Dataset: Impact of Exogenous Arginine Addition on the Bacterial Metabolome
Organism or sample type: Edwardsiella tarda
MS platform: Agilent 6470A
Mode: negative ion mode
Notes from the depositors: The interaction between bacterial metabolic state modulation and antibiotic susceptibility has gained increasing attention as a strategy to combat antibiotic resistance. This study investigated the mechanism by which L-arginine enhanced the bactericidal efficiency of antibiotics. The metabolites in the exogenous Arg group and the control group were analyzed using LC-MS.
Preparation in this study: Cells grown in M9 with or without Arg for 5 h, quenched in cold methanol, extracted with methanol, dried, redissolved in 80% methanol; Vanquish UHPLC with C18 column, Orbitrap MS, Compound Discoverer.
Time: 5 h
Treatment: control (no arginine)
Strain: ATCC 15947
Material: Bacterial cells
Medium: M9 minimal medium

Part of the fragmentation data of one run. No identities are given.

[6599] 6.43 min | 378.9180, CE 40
112.9845;1011
118.9653;729
134.0463;792
146.9602;5596
174.9553;10000
180.0342;1439
202.9922;1031
240.9887;1166
242.9435;2158
243.0995;3560
248.0980;729
250.9921;1091
252.9880;1316
262.9937;623
268.9825;823
271.0005;909
278.9909;764
288.9906;704
290.9847;4282
298.9923;1097
310.9903;833
311.0888;1716
311.1292;644
312.0771;677
318.9775;4343
338.9846;3760
358.9903;3452
360.9924;962

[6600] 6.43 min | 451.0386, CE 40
78.9579;2185
92.9945;2451
190.9919;2235
216.9892;2274
226.9911;4344
228.9889;2443
240.9886;7254
246.9982;6744
264.9895;2370
267.0076;5038
276.9902;2549
278.9836;5588
283.1917;4861
287.0121;6037
298.9934;2311
302.9867;2152
306.9819;10000
307.0178;4071
314.9880;2381
326.9884;6058
340.9816;2128
342.9835;2971
346.9909;4606
350.9910;3377
370.9897;3662
390.9897;5013
410.9862;4672
430.9922;4866

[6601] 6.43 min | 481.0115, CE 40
116.9947;1794
152.9954;1626
178.9928;1722
190.9924;1877
202.9933;2236
217.9290;10000
217.9547;1899
240.9900;4299
252.9896;3728
253.2167;4285
268.9850;3167
272.9972;2839
276.9875;5918
288.9910;2771
290.9872;4524
296.9929;5903
312.9853;2007
314.9852;2317
316.9988;4099
337.0039;4800
352.9867;2441
356.9807;3081
360.9917;1708
380.9771;2017
400.9945;3394
420.9940;2354
440.9980;4241
461.0054;2289

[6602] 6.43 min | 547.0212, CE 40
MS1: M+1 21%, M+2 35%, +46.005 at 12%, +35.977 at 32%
68.9947;1355
78.9578;10000
152.9954;1537
167.0107;1410
206.8975;2433
226.9918;1443
262.9930;1759
264.9872;1660
268.9804;1462
274.8849;1686
276.9914;2325
282.9989;2146
290.9868;1759
303.0092;2084
314.9850;6958
323.0093;3088
334.9927;1844
342.9797;4482
362.9894;3669
382.9863;4321
402.9988;3853
423.0062;1769
426.9895;1262
443.0026;1454
446.9924;1365
487.0046;1625
507.0073;1686
527.0154;1343

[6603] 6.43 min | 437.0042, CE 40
78.9579;1338
79.9561;3305
96.9591;2052
216.9890;1326
218.9854;1618
239.1652;4283
240.1683;1442
252.9885;5060
266.9869;3103
267.2340;1412
268.2367;5671
270.9221;2117
272.9952;6507
288.9868;2287
290.9838;2234
293.0033;4991
311.9747;7036
312.9778;10000
313.0104;2918
313.9705;1731
316.9876;1369
333.0148;1380
336.9909;2413
356.9841;1773
376.9933;2722
396.9986;2224
417.0045;2780
418.9599;8464

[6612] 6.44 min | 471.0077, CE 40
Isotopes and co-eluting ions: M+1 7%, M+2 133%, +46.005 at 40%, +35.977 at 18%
68.9944;1469
112.9841;2181
115.9195;2502
116.9949;1493
130.9437;2686
170.9864;1672
204.9892;1667
216.9894;2534
240.9896;3533
264.9894;1482
274.9949;2266
278.9868;2834
290.9863;1444
292.9845;1555
306.9821;2844
314.9875;1842
326.9894;2891
342.9848;2947
346.9951;1827
350.9907;2871
362.9914;1899
364.9845;1545
370.9812;2344
390.9789;5400
410.9872;4331
430.9938;3313
450.9963;4814
471.0009;10000

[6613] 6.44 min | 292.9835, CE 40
68.9945;595
92.9944;1584
116.9947;471
128.9946;267
130.9913;658
140.9945;594
142.9919;298
166.9917;307
178.9916;1075
182.9868;235
185.0017;411
202.9921;373
204.9893;383
205.0084;259
206.9871;412
212.9965;465
216.9887;1141
217.9782;867
222.9990;335
224.9970;359
232.9835;486
233.0063;739
242.9856;1348
244.9820;1119
252.9879;3667
264.9879;632
272.9978;3267
292.9795;10000

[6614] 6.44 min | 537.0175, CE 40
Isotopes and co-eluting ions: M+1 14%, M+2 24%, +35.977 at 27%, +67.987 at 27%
78.9579;2212
112.9843;1742
152.9957;1256
217.9307;1090
217.9678;3499
218.0083;1550
224.8016;1377
264.9895;1819
266.9855;1443
276.9899;1808
284.9954;1436
300.9901;1157
302.9869;3723
322.9922;1094
324.9928;1252
340.9846;1138
342.9915;1263
350.9878;1178
352.9815;10000
372.9876;5381
389.0007;1567
392.9959;4016
413.0031;2905
436.9918;1499
456.9891;1545
497.0034;1570
517.0108;2367
537.0110;5098

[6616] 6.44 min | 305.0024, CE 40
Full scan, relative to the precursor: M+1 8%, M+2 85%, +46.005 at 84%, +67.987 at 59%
68.9944;890
92.9945;718
116.9943;465
128.9944;457
140.9942;511
146.9599;2128
154.9916;1015
174.9552;2622
176.9952;447
178.9917;2824
190.9922;710
194.9859;720
197.0013;573
198.9977;721
214.9924;990
216.9885;4208
218.9868;442
220.2103;804
224.9964;911
228.9878;878
234.9980;412
236.9935;706
240.9889;381
244.9813;4459
254.9859;565
256.9821;1724
264.9881;10000
284.9968;5673

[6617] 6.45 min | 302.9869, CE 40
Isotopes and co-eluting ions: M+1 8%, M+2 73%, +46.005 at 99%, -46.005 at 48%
68.9946;417
92.9944;1026
108.9893;331
116.9942;947
140.9943;315
154.9921;795
166.9237;406
166.9919;1233
170.9861;326
176.9954;400
178.9919;779
198.9986;560
202.9924;704
204.9890;428
214.9916;1511
216.9887;5059
222.9991;823
232.9838;527
234.9991;1216
236.9953;520
242.9828;935
243.0097;308
252.9886;477
254.9837;2334
262.9906;1868
282.9766;7070
284.9752;406
302.9831;10000

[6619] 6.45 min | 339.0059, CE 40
92.9945;1981
96.9587;2508
116.9943;1389
154.9910;1037
166.9919;739
174.8769;1018
182.9869;909
202.9923;2152
204.9890;1511
218.8683;1053
220.2585;1102
222.9984;1105
228.9879;1004
230.9851;1588
232.9826;1686
238.9918;1455
240.9893;887
248.9978;1241
250.9922;2443
252.9891;1353
254.9844;2593
259.0013;1572
268.9847;835
271.0045;1199
278.9835;10000
290.9839;4214
298.9922;7739
318.9854;5276

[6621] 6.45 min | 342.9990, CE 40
68.9946;1880
92.9945;883
112.9840;1564
138.9089;1932
140.9944;941
156.9205;973
166.9918;905
178.9918;1149
192.9892;1007
206.8970;4781
214.9914;1780
216.9886;2684
226.9917;1126
228.9886;1950
234.9984;1814
242.9853;1749
252.9870;1691
256.9832;2074
262.9922;3157
266.9852;1966
272.9951;942
274.8859;1274
282.9811;1505
282.9995;3481
294.9813;1142
302.9824;10000
314.9876;849
322.9896;9130
